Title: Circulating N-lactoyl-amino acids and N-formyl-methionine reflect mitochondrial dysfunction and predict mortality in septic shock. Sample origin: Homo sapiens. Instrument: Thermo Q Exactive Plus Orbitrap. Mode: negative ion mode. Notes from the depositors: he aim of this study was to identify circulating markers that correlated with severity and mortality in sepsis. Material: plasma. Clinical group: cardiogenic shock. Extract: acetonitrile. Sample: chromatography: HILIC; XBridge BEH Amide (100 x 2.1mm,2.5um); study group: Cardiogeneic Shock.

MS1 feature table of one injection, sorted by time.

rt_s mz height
87 293.213 9.0e5
87 271.228 8.3e5
87 252.024 8.2e5
87 92.051 4.8e5
87 274.091 4.3e5
87 473.364 4.1e5
87 573.453 4.0e5
87 252.102 3.8e5
87 211.171 3.7e5
87 593.480 3.4e5
87 123.902 1.3e5
88 291.125 6.3e5
88 269.212 5.5e5
88 185.155 5.1e5
88 254.061 5.0e5
88 142.051 4.4e5
88 267.196 3.2e5
88 284.112 2.8e5
88 183.103 2.6e5
88 890.592 1.9e5
88 329.176 1.9e5
89 73.030 8.4e5
89 221.155 5.2e5
89 241.181 4.3e5
89 892.608 3.7e5
89 772.529 3.3e5
89 126.017 2.3e5
89 854.591 1.8e5
89 331.192 1.8e5
89 291.197 1.8e5
89 826.596 1.3e5
89 482.295 9.5e4
91 823.561 7.6e5
91 746.514 6.2e5
91 213.034 6.1e5
91 236.105 5.5e5
91 788.523 4.9e5
91 173.072 4.6e5
91 838.561 3.9e5
91 309.171 2.6e5
91 774.544 2.5e5
91 851.593 2.0e5
91 162.020 1.8e5
91 211.046 1.6e5
91 152.986 1.5e5
91 847.560 1.4e5
91 220.147 1.4e5
91 849.577 1.3e5
91 404.208 1.3e5
91 187.055 1.1e5
92 380.081 7.4e5
92 790.538 5.9e5
92 750.544 4.4e5
92 722.513 4.3e5
92 239.166 4.0e5
92 414.302 3.3e5
92 135.056 2.8e5
92 219.114 1.5e5
92 408.048 1.2e5
92 826.561 6.4e4
92 312.103 5.1e4
92 180.067 4.6e4
93 844.606 6.5e5
93 230.531 4.1e5
93 171.012 3.5e5
93 191.108 3.3e5
93 147.118 2.7e5
93 610.144 2.3e5
93 418.187 2.1e5
93 284.223 1.8e5
93 814.560 1.7e5
93 175.062 1.6e5
93 342.265 1.5e5
93 432.087 1.3e5
93 90.734 1.3e5
93 107.038 1.0e5
93 460.074 8.3e4
93 239.060 7.5e4
93 291.996 6.5e4
93 164.080 6.3e4
94 256.076 8.8e5
94 134.061 8.1e5
94 589.118 7.5e5
94 212.050 7.2e5
94 799.561 5.3e5
94 73.515 4.0e5
94 225.008 3.7e5
94 714.508 3.5e5
94 429.301 3.4e5
94 167.020 3.4e5
94 801.576 2.5e5
94 742.540 2.4e5
94 379.072 1.9e5
94 279.615 1.8e5
94 225.125 1.6e5
94 480.161 1.5e5
94 373.275 1.2e5
94 181.124 1.2e5
94 827.596 1.2e5
94 830.591 9.4e4
94 353.038 8.4e4
94 195.103 8.0e4
95 368.073 8.6e5
95 156.067 8.2e5
95 121.102 7.2e5
95 227.997 7.2e5
95 215.165 6.2e5
95 243.196 3.6e5
95 155.108 3.6e5
95 315.254 2.6e5
95 124.991 1.7e5
95 79.957 1.6e5
95 431.317 1.2e5
95 246.075 1.0e5
95 455.247 9.4e4
95 203.997 6.2e4
95 130.931 5.0e4
96 331.076 7.6e5
96 183.103 7.5e5
96 163.077 7.2e5
96 289.131 7.1e5
96 509.288 6.9e5
96 152.027 6.8e5
96 280.622 6.8e5
96 759.566 6.7e5
96 201.150 6.6e5
96 113.007 6.4e5
96 221.082 6.4e5
96 253.145 6.3e5
96 98.025 5.8e5
96 211.134 5.5e5
96 857.519 5.1e5
96 278.041 4.1e5
96 209.118 4.0e5
96 258.059 3.9e5
96 861.550 3.6e5
96 199.134 3.4e5
96 173.118 3.4e5
96 128.035 3.4e5
96 883.534 3.4e5
96 332.029 3.2e5
96 306.037 3.1e5
96 287.223 3.0e5
96 189.096 2.7e5
96 126.996 2.5e5
96 787.597 2.4e5
96 145.041 2.3e5
96 625.095 2.1e5
96 833.519 2.1e5
96 311.223 2.0e5
96 313.238 1.9e5
96 276.026 1.9e5
96 474.090 1.8e5
96 859.532 1.7e5
96 411.203 1.5e5
96 199.098 1.4e5
96 181.087 1.3e5
96 389.270 1.2e5
96 111.082 1.1e5
96 267.091 1.0e5
96 265.075 8.6e4
96 234.976 7.8e4
96 179.071 7.5e4
96 122.025 6.5e4
96 217.062 6.3e4
96 255.114 5.8e4
96 154.051 4.5e4
98 761.581 6.3e5
98 733.550 2.8e5
98 439.374 1.5e5
98 149.024 1.2e5
98 197.049 9.8e4
98 205.062 9.6e4
98 197.082 8.9e4
99 424.119 7.8e5
99 222.114 4.8e5
99 211.059 4.1e5
99 85.030 2.7e5
99 263.129 2.7e5
99 538.352 2.6e5
99 428.150 1.8e5
99 102.064 1.8e5
99 869.675 9.3e4
99 423.239 9.1e4
99 157.050 8.1e4
99 138.056 8.0e4
99 608.394 7.4e4
99 227.033 4.0e4
100 626.346 5.4e5
100 177.040 4.3e5
100 247.082 3.9e5
100 355.072 2.8e5
100 652.420 2.3e5
100 361.083 2.1e5
100 628.361 1.9e5
100 584.357 1.7e5
100 672.388 1.3e5
100 113.036 1.3e5
100 178.051 1.3e5
100 464.314 7.7e4
101 585.331 9.1e5
101 254.623 5.6e5
101 129.104 2.7e5
101 600.331 2.5e5
101 528.309 2.1e5
101 209.082 2.0e5
101 506.323 1.9e5
101 583.337 1.9e5
101 650.405 1.9e5
101 508.340 1.6e5
101 481.281 1.6e5
101 585.353 1.6e5
101 460.000 1.6e5
101 648.388 1.6e5
101 117.071 1.5e5
101 605.322 1.3e5
101 244.539 1.3e5
101 253.135 1.1e5
101 297.124 1.0e5
101 175.025 1.0e5
101 604.326 8.5e4
101 249.098 7.0e4
101 424.198 5.3e4
101 233.155 4.4e4
102 624.388 5.7e5
102 119.035 4.0e5
102 526.295 3.5e5
102 475.328 2.6e5
102 566.347 1.8e5
102 90.019 1.7e5
102 551.347 1.1e5
102 129.076 8.5e4
102 128.072 7.3e4
102 138.589 6.8e4
102 92.026 5.0e4
103 556.326 6.8e5
103 540.331 6.6e5
103 540.366 1.9e5
103 535.315 1.5e5
103 581.321 1.5e5
103 502.296 1.4e5
103 576.331 1.4e5
103 409.236 1.2e5
103 636.350 7.5e4
103 555.305 7.2e4
103 481.887 3.8e4
105 129.006 2.7e5
105 512.269 1.2e5
105 161.913 1.0e5
105 523.315 5.4e4
105 266.060 4.0e4
106 452.278 9.0e5
106 331.036 1.4e5
106 243.899 6.5e4
106 295.808 6.0e4
106 409.083 4.0e4
106 133.968 3.7e4
107 526.315 2.9e5
107 129.040 1.2e5
107 214.033 9.7e4
107 191.056 7.2e4
107 545.065 6.7e4
107 162.940 5.1e4
107 474.263 4.9e4
107 843.659 4.4e4
107 789.611 3.7e4
107 819.552 3.4e4
107 763.589 3.3e4
107 152.035 3.0e4
108 281.101 9.9e4
108 263.023 7.3e4
108 169.018 5.8e4
108 154.051 4.7e4
108 398.124 3.5e4
108 450.262 3.5e4
108 89.014 3.3e4
108 240.036 3.1e4
108 241.217 3.0e4
109 129.031 4.1e5
109 458.003 1.5e5
109 243.992 1.1e5
109 153.019 1.0e5
109 440.113 9.3e4
109 216.078 9.2e4
109 172.088 8.4e4
109 203.129 6.9e4
109 461.124 5.1e4
109 498.290 4.9e4
109 200.093 4.3e4
109 211.098 3.6e4
109 177.103 3.3e4
109 255.114 3.0e4
111 117.030 5.2e5
111 134.895 5.2e5
111 394.056 5.0e5
111 164.035 2.2e5
111 95.025 1.9e5
111 187.098 5.5e4
111 101.981 4.8e4
111 169.048 4.3e4
111 166.015 3.8e4
111 861.550 3.2e4
111 538.352 2.9e4
111 139.076 2.9e4
111 307.104 2.9e4
112 130.066 5.3e5
112 331.061 1.9e5
112 171.103 1.5e5
112 213.044 1.2e5
112 174.056 1.1e5
112 133.051 6.8e4
112 428.087 6.1e4
112 249.113 5.5e4
112 162.020 4.7e4
112 102.035 4.7e4
112 436.159 3.5e4
112 446.087 3.2e4
112 239.129 3.1e4
112 132.900 3.1e4
112 169.087 2.9e4
113 113.097 3.4e5
113 211.084 1.5e5
113 115.036 1.1e5
113 425.078 1.1e5
113 133.992 8.4e4
113 203.997 4.8e4
113 115.034 3.7e4
113 430.984 3.4e4
113 144.057 3.0e4
114 188.072 8.5e5
114 205.044 3.5e5
114 268.997 1.1e5
114 115.081 5.4e4
114 140.969 4.5e4
114 164.986 4.5e4
115 367.037 1.3e5
115 115.044 1.2e5
115 185.001 8.8e4
115 584.357 8.1e4
115 426.098 7.6e4
115 94.995 7.5e4
115 199.018 7.2e4
115 369.034 5.1e4
115 83.037 4.8e4
115 215.015 4.5e4
117 222.992 3.9e5
117 149.061 1.5e5
117 197.043 1.3e5
117 172.958 1.3e5
117 391.286 1.2e5
117 175.025 1.1e5
117 186.077 7.0e4
117 213.017 6.8e4
117 96.970 6.1e4
117 432.981 3.8e4
117 120.057 3.8e4
117 168.981 3.6e4
117 176.093 3.3e4
117 165.019 3.1e4
117 100.986 2.9e4
118 160.040 8.9e4
118 183.066 7.5e4
118 134.865 7.3e4
118 156.005 4.1e4
118 307.070 3.5e4
118 310.032 3.4e4
118 193.035 3.2e4
118 244.932 2.9e4
118 250.109 2.9e4
119 227.129 8.1e5
119 116.929 2.7e5
119 242.176 2.3e5
119 346.027 1.9e5
119 221.067 1.0e5
119 200.129 1.0e5
119 171.056 9.1e4
119 382.097 6.2e4
119 155.033 4.3e4
119 176.072 4.1e4
119 182.032 4.0e4
119 532.299 3.4e4
119 166.984 3.4e4
119 95.980 3.3e4
119 178.015 3.2e4
119 116.072 3.1e4
119 395.067 3.1e4
120 159.103 7.3e5
120 87.045 4.8e5
120 179.035 2.9e5
120 305.126 1.5e5
120 147.045 1.2e5
120 127.076 1.1e5
120 125.036 9.9e4
120 610.373 9.5e4
120 348.024 6.3e4
120 143.916 4.3e4
120 171.066 4.2e4
120 581.329 3.8e4
120 197.118 3.6e4
120 502.295 3.6e4
